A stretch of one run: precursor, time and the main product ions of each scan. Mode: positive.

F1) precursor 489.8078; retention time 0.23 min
[
84.080|27
139.928|17
164.930|75
169.988|100
180.905|78
185.965|45
186.913|39
191.046|28
196.880|67
199.995|24
202.886|29
204.924|89
206.942|26
207.018|32
220.908|23
222.920|81
234.843|21
288.860|28
294.987|17
298.828|17
300.889|22
304.825|23
322.809|24
332.848|25
336.787|22
343.871|22
362.041|20
364.860|23
]

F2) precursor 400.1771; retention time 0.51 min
[
84.046|3
87.056|4
90.056|33
91.055|3
94.040|5
119.038|4
123.058|2
124.855|3
127.032|3
132.079|43
133.083|2
136.063|4
137.046|100
138.048|8
184.074|3
193.016|2
211.014|3
226.993|2
243.038|3
]

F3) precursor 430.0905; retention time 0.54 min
[
87.084|3
91.057|2
109.073|3
110.037|5
119.034|4
136.064|6
137.047|100
146.973|2
203.110|2
206.982|3
208.977|18
209.985|3
211.018|7
217.035|3
225.989|6
226.986|10
227.971|3
243.035|3
244.994|3
251.999|2
273.019|3
298.047|2
313.049|3
326.005|4
327.003|38
328.007|7
345.016|27
346.014|6
]

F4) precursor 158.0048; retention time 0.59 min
[
74.956|6
81.014|7
84.963|7
90.949|35
94.944|6
97.009|100
98.949|8
99.012|9
106.991|11
108.959|23
109.023|7
112.112|8
115.019|12
116.977|7
118.943|12
125.006|35
125.961|16
128.946|7
129.958|6
130.011|7
130.063|14
131.974|9
135.953|10
136.951|12
140.987|9
153.002|9
153.969|9
154.964|7
]

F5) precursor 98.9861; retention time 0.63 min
[
83.088|7
90.948|5
98.985|100
]

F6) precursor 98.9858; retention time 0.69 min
[
80.974|7
87.007|10
89.963|8
96.011|12
97.008|13
98.985|100
]

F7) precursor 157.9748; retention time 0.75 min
[
78.997|9
79.055|9
90.951|15
97.010|100
100.943|7
102.007|7
108.958|11
113.953|8
113.974|12
114.973|7
115.979|5
116.972|12
117.944|6
123.014|4
125.003|22
125.962|7
126.971|12
129.982|12
131.972|6
135.954|5
136.960|8
144.954|6
152.966|4
153.000|10
153.969|7
154.946|6
]

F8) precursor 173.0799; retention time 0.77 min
[
84.962|100
84.994|23
90.905|14
90.948|13
91.055|19
106.029|24
108.913|16
111.044|10
117.011|5
120.983|29
131.931|14
132.044|14
136.005|14
144.938|30
149.948|15
150.013|17
154.005|8
173.079|30
]

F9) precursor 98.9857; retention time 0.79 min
[
74.953|8
79.019|10
90.947|11
91.947|3
95.974|13
98.984|100
]

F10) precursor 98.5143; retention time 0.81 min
[
84.012|70
85.002|58
90.950|39
94.005|46
96.010|100
]

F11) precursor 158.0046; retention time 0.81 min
[
74.955|15
78.996|15
81.014|7
90.949|20
96.007|7
96.972|6
97.008|100
106.952|9
106.995|9
107.951|7
113.967|4
116.912|11
118.943|14
125.002|57
125.024|10
126.955|7
130.067|10
131.976|14
135.946|9
141.960|5
153.965|9
]

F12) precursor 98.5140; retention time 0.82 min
[
79.111|36
87.005|100
90.954|100
]

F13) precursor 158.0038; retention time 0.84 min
[
74.954|7
78.999|16
88.955|5
90.951|29
97.009|100
99.041|10
106.995|6
108.958|21
110.960|5
111.969|5
112.968|6
113.967|6
114.129|8
115.009|6
117.943|5
120.026|6
122.013|7
125.004|45
126.972|6
128.063|6
131.977|5
147.991|4
]

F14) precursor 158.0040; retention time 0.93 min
[
74.930|6
74.951|6
79.000|16
88.953|5
89.944|7
90.951|28
96.986|7
97.010|100
100.933|5
100.946|7
106.992|7
107.951|13
108.962|16
113.964|19
116.025|11
116.975|11
117.949|9
118.936|3
125.004|30
126.973|18
130.063|11
135.002|7
136.956|5
143.016|9
151.965|8
155.060|7
]

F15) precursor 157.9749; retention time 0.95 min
[
78.999|21
88.954|10
90.950|22
93.075|8
95.017|6
97.010|100
100.943|7
106.961|4
108.961|27
110.962|7
113.032|7
113.962|7
115.969|6
117.946|6
118.937|5
124.989|6
125.006|30
125.962|4
126.031|6
129.979|8
130.063|4
131.972|6
135.954|18
136.952|12
137.110|6
144.012|5
148.020|6
157.972|4
]

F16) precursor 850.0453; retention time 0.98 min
[
86.982|9
90.998|7
97.030|8
136.065|7
173.994|12
175.992|11
185.950|7
188.959|7
230.924|7
234.964|7
243.947|11
245.934|14
250.920|11
256.973|7
356.947|8
358.827|9
360.851|7
366.947|7
431.941|10
460.359|7
472.287|7
563.973|22
675.984|22
760.622|9
807.907|7
807.993|100
809.008|16
850.052|11
]

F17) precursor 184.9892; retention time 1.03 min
[
90.949|28
98.973|9
102.971|8
106.987|10
113.964|8
114.968|23
116.974|100
117.980|35
118.936|5
122.940|10
123.084|12
125.973|24
127.977|6
128.923|12
131.944|11
131.976|26
132.978|14
140.984|11
146.938|15
148.964|16
154.958|4
160.967|10
162.918|8
163.024|12
169.033|11
175.065|12
]

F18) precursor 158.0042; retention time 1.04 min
[
78.999|16
79.058|4
90.949|34
97.008|100
100.942|7
103.059|6
106.995|11
107.955|7
108.959|5
111.970|9
113.966|12
114.983|5
115.978|5
118.943|10
123.016|6
125.003|19
125.965|15
128.956|6
129.978|6
130.070|7
130.979|8
131.973|15
133.956|5
134.957|21
135.957|4
136.962|6
146.965|4
153.971|10
]

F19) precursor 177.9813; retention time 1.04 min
[
84.964|14
91.056|100
92.060|9
93.072|6
97.008|10
98.919|6
99.001|9
100.945|13
107.053|8
108.962|16
109.039|7
114.947|8
118.917|9
119.053|55
120.992|10
128.950|8
131.972|9
134.986|9
136.002|5
141.932|5
144.066|9
148.994|9
149.013|9
167.026|18
168.027|6
174.988|12
]

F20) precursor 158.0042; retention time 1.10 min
[
78.999|52
81.070|14
84.010|7
88.955|18
89.940|7
90.948|36
92.950|9
97.009|100
105.051|11
105.943|13
106.994|33
108.961|14
113.966|16
113.984|10
115.016|9
117.073|12
117.944|9
118.065|10
125.005|43
125.964|19
126.973|9
131.980|20
133.984|9
134.958|8
135.955|19
140.070|8
153.961|19
154.965|8
]

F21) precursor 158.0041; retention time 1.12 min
[
76.933|10
78.997|8
90.948|7
95.978|7
97.009|100
99.010|3
99.045|8
106.991|11
108.961|19
116.978|15
117.949|7
125.003|35
125.961|8
131.978|15
134.955|4
135.958|9
136.947|6
139.071|5
146.968|6
149.984|6
153.001|8
153.967|4
154.969|9
]

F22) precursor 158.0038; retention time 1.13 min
[
74.954|6
78.999|19
81.071|7
88.956|5
88.993|5
90.949|22
97.010|100
97.973|6
100.076|5
106.995|5
107.949|5
108.960|22
109.028|6
110.944|6
111.967|6
113.967|5
115.022|8
116.982|7
118.944|12
119.942|5
125.002|22
126.971|7
130.982|7
131.975|30
135.957|7
136.953|9
143.003|8
146.963|22
]

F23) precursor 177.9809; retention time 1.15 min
[
86.009|21
86.993|14
90.947|11
91.057|100
95.010|22
97.010|41
106.980|17
116.979|12
117.018|12
117.073|17
118.925|15
119.050|37
125.013|12
125.958|20
132.968|12
135.024|11
135.965|16
136.081|20
137.093|12
139.014|12
140.946|23
141.006|14
141.975|15
150.018|11
154.948|16
155.930|13
160.970|12
172.954|27
]

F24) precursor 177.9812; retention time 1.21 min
[
90.950|20
91.055|100
95.011|23
96.015|11
96.998|9
97.009|8
104.967|8
110.005|8
112.992|12
113.909|8
116.987|11
119.048|17
122.019|9
126.976|11
132.960|7
146.967|10
148.991|11
153.959|4
154.945|9
169.032|9
172.948|13
174.997|10
176.022|14
]

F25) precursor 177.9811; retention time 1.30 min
[
74.953|9
83.050|16
90.950|38
91.057|100
92.060|9
95.011|21
95.030|17
97.010|15
97.968|9
99.001|9
101.966|10
103.006|14
108.961|27
115.030|10
115.981|17
120.054|8
130.967|9
131.978|10
135.001|9
135.991|9
138.971|10
150.014|9
150.974|11
157.008|9
164.978|11
167.022|16
171.025|9
172.950|15
]

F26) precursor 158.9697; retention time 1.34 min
[
75.069|13
78.998|24
81.015|7
85.067|9
90.950|22
97.008|100
97.970|11
99.014|8
105.962|8
106.967|8
106.992|6
108.961|46
114.969|10
115.022|7
116.967|12
117.057|9
117.945|9
118.944|15
126.969|11
128.950|8
130.064|7
131.975|50
141.060|7
143.074|10
146.963|8
149.986|8
151.971|8
152.973|10
]

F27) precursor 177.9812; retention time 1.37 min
[
87.953|19
89.940|16
90.952|19
91.056|100
95.011|38
96.008|18
108.956|31
113.964|11
114.912|10
117.035|18
119.053|11
120.051|17
121.967|10
122.023|12
129.071|16
132.004|14
132.981|20
133.958|11
135.949|22
143.064|15
159.009|18
161.001|11
162.022|15
162.970|12
167.021|13
167.973|9
174.021|12
]

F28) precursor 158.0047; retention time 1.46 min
[
74.952|18
79.000|34
81.012|12
88.952|10
90.950|21
97.008|100
103.055|10
106.992|25
108.960|25
111.968|17
115.016|11
115.055|13
117.062|23
118.950|13
120.025|11
125.005|46
129.980|11
130.067|41
131.975|11
132.083|14
135.007|11
136.955|19
139.919|10
142.066|11
142.992|23
146.964|23
149.883|10
154.969|17
]

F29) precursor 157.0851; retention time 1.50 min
[
74.932|7
79.001|25
83.049|17
88.955|17
90.946|10
91.967|12
92.900|10
97.009|100
97.067|11
103.997|12
104.015|14
106.996|13
110.070|10
116.976|9
119.921|14
120.954|12
125.006|33
125.022|20
125.076|4
129.989|16
130.067|10
133.017|9
138.902|7
138.939|12
143.032|12
145.050|17
153.955|9
]

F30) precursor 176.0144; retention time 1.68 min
[
74.977|12
79.000|19
81.017|14
84.962|32
86.975|15
87.047|15
90.946|14
92.903|21
94.900|15
95.012|20
97.007|100
98.978|27
102.971|13
106.995|21
110.912|20
114.952|18
122.023|18
124.999|17
130.066|13
135.001|14
138.992|18
147.081|20
149.023|12
153.019|23
154.129|20
156.978|21
158.062|11
172.949|16
]

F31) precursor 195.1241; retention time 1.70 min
[
84.962|17
87.969|11
90.949|11
95.053|10
98.984|14
107.051|73
108.960|14
109.958|9
110.915|12
116.987|9
135.045|100
136.043|5
140.984|11
144.935|17
153.012|13
162.901|15
168.927|16
170.917|8
179.050|10
188.929|10
188.974|13
189.956|18
190.965|17
]

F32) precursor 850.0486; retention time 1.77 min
[
95.008|12
104.033|8
164.968|11
194.000|8
207.962|8
243.935|8
245.935|23
246.916|8
250.934|8
256.968|12
299.933|13
319.936|15
425.329|14
428.428|10
447.897|9
451.964|12
456.270|9
493.299|10
555.165|9
563.971|10
629.246|13
693.996|10
695.979|17
701.667|8
747.952|8
808.000|100
808.992|13
850.051|17
]

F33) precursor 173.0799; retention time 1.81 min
[
79.024|12
84.962|100
86.006|51
86.958|9
89.017|9
90.905|42
90.954|13
99.006|18
102.971|20
103.025|15
108.915|8
110.955|10
122.020|27
125.966|11
126.931|14
126.967|14
128.019|21
128.928|13
131.932|28
132.013|14
133.008|11
138.994|12
144.009|10
144.939|10
145.055|8
154.965|9
155.071|14
173.077|10
]

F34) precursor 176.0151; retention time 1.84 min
[
78.999|15
79.058|17
84.958|20
91.054|30
92.904|61
95.015|16
97.009|100
99.006|10
102.009|16
102.951|13
106.968|17
106.995|14
107.049|8
117.935|20
118.942|12
124.055|18
125.000|22
126.969|13
127.032|19
132.958|10
135.000|41
146.962|18
152.958|18
152.993|13
156.977|14
170.995|10
174.042|10
]

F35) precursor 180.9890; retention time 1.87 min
[
88.935|12
89.952|13
90.947|26
95.975|10
97.968|21
99.938|13
108.959|24
111.970|16
112.971|13
113.965|100
115.916|11
118.947|26
120.958|13
120.983|10
124.975|11
129.983|12
131.976|93
136.957|43
138.004|14
139.966|13
140.085|13
147.118|12
149.985|14
150.971|12
154.966|29
157.976|15
158.973|24
176.986|26
]

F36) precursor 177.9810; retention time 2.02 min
[
83.089|6
91.020|10
91.056|100
94.904|5
95.011|13
107.948|5
108.959|8
113.966|11
116.977|6
117.937|7
119.053|24
120.054|17
124.975|6
128.947|6
131.976|9
132.088|13
134.987|10
135.943|6
136.955|9
143.977|8
150.032|9
167.022|16
]

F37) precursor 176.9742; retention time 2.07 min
[
81.013|8
84.959|9
91.056|100
92.059|10
95.011|22
97.009|18
97.971|6
98.978|12
99.007|9
102.028|4
115.018|4
118.925|9
119.050|33
125.003|7
125.069|8
125.961|7
131.021|8
132.960|14
135.046|7
138.992|8
140.029|7
149.013|10
168.984|7
170.920|9
]

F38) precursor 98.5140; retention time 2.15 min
[
88.956|48
90.950|80
95.012|41
96.012|100
]

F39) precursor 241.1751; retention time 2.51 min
[
86.981|5
95.017|4
97.066|4
111.036|6
113.017|36
115.014|4
115.059|3
129.049|100
130.047|5
130.859|2
131.041|5
135.085|4
144.057|5
145.048|21
145.081|5
169.119|4
195.006|5
197.072|4
207.134|5
223.166|23
225.151|3
241.177|51
]

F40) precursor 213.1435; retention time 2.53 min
[
79.024|20
81.072|7
84.028|8
97.033|8
105.066|7
111.036|11
111.063|6
113.016|27
115.059|5
119.030|13
129.050|100
131.028|17
132.024|7
136.982|5
143.091|5
145.044|73
147.025|5
153.017|6
179.107|5
188.928|4
191.147|3
195.105|7
197.129|6
202.968|6
213.141|7
]

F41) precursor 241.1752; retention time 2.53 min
[
97.064|3
98.985|4
111.041|4
112.024|3
113.018|41
114.021|3
118.033|5
129.049|100
130.051|13
131.027|3
145.044|16
163.071|3
200.101|4
207.144|5
221.146|3
223.163|14
224.168|3
225.142|7
241.176|21
]

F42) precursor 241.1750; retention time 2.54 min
[
95.016|17
95.050|3
96.012|4
101.078|4
111.040|10
113.019|28
114.015|5
116.054|5
129.050|100
130.050|10
131.029|16
141.077|4
145.046|30
145.079|3
146.044|4
159.050|3
166.982|3
167.067|5
178.947|3
193.929|3
196.099|3
205.116|10
206.117|4
207.131|6
223.167|11
224.166|5
225.147|3
241.176|37
]

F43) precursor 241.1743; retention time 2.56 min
[
75.026|3
94.035|3
95.007|13
96.999|3
102.973|4
111.039|3
113.020|35
114.020|5
127.031|2
128.033|4
129.050|100
130.053|10
131.028|27
144.061|3
145.043|45
156.995|2
162.975|6
171.011|3
173.051|3
190.990|3
205.115|3
207.134|9
221.139|3
223.162|16
224.163|4
225.140|9
226.135|3
241.176|45
]

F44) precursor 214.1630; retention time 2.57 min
[
75.030|10
79.023|100
81.071|12
90.904|13
95.020|34
97.032|27
108.071|8
115.058|12
115.980|4
117.074|11
129.049|28
149.069|7
149.947|12
155.124|9
159.075|9
184.992|11
191.148|19
192.157|6
197.089|8
203.021|13
214.165|10
]

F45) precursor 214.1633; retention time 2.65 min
[
75.029|5
78.007|6
79.022|100
79.054|7
90.904|7
91.056|8
93.036|24
95.017|12
95.087|6
97.072|9
98.055|7
102.038|6
105.039|5
105.072|5
108.916|10
113.027|13
117.073|10
118.079|5
129.050|10
135.082|8
150.945|6
155.128|6
167.000|6
169.947|6
173.140|6
176.986|6
183.078|6
191.146|7
]

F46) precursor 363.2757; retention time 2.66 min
[
79.056|9
93.039|9
105.073|7
121.012|6
121.068|6
122.997|7
135.085|4
137.012|9
138.988|9
139.023|6
140.981|5
144.084|4
153.005|16
155.021|28
156.023|8
156.999|13
157.066|4
171.016|100
172.995|5
173.039|4
175.004|6
191.004|5
192.046|4
240.109|4
258.913|6
259.011|4
301.127|4
361.162|4
]

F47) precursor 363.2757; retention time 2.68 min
[
75.027|18
79.055|7
91.058|5
93.037|11
96.048|5
101.066|6
121.012|4
126.961|5
132.045|6
134.105|5
139.008|6
155.020|39
156.017|5
156.998|21
159.968|6
170.926|5
171.015|100
172.017|10
173.013|5
175.004|6
178.964|7
183.007|5
190.123|6
193.043|5
226.099|5
267.145|5
291.221|7
306.153|5
]

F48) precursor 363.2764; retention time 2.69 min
[
81.034|5
84.090|4
85.069|4
91.057|4
92.057|4
97.030|4
105.070|5
121.015|4
134.124|4
137.007|9
139.031|6
153.005|15
155.020|44
155.153|5
157.000|24
158.003|6
171.015|100
172.020|14
173.015|10
174.034|5
175.011|6
189.029|8
201.007|5
213.882|5
238.051|4
251.154|8
252.159|4
264.207|4
]

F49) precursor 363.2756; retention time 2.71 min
[
77.041|6
79.056|8
81.071|4
93.039|4
105.046|3
111.046|5
121.016|6
128.059|4
137.008|15
153.005|25
155.021|43
156.019|7
157.000|15
167.087|6
170.983|4
171.015|100
172.014|9
172.997|8
178.119|5
183.049|4
186.068|4
193.027|4
251.152|7
262.945|4
267.141|5
271.956|4
276.963|4
291.159|4
]

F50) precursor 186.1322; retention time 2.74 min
[
77.045|8
79.023|100
79.055|8
79.089|10
80.021|9
80.996|11
85.048|9
90.949|9
93.037|16
95.017|34
97.032|9
100.973|10
108.963|10
113.033|28
118.943|9
118.965|8
118.980|8
120.959|9
121.030|13
121.063|8
125.939|9
134.985|13
138.989|8
144.956|12
146.982|10
153.097|8
173.188|8
181.133|12
]

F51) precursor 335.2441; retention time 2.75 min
[
75.027|4
79.023|6
81.035|4
86.097|4
93.035|10
105.073|7
117.070|5
125.007|6
137.012|10
138.013|5
139.024|5
144.960|4
153.005|8
154.940|10
155.018|29
155.085|7
157.006|11
171.014|100
172.014|5
172.995|7
173.007|6
189.029|9
200.994|5
204.976|4
212.936|4
223.039|5
258.925|4
313.055|5
]

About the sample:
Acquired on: maXis
Run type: pooled QC
Study: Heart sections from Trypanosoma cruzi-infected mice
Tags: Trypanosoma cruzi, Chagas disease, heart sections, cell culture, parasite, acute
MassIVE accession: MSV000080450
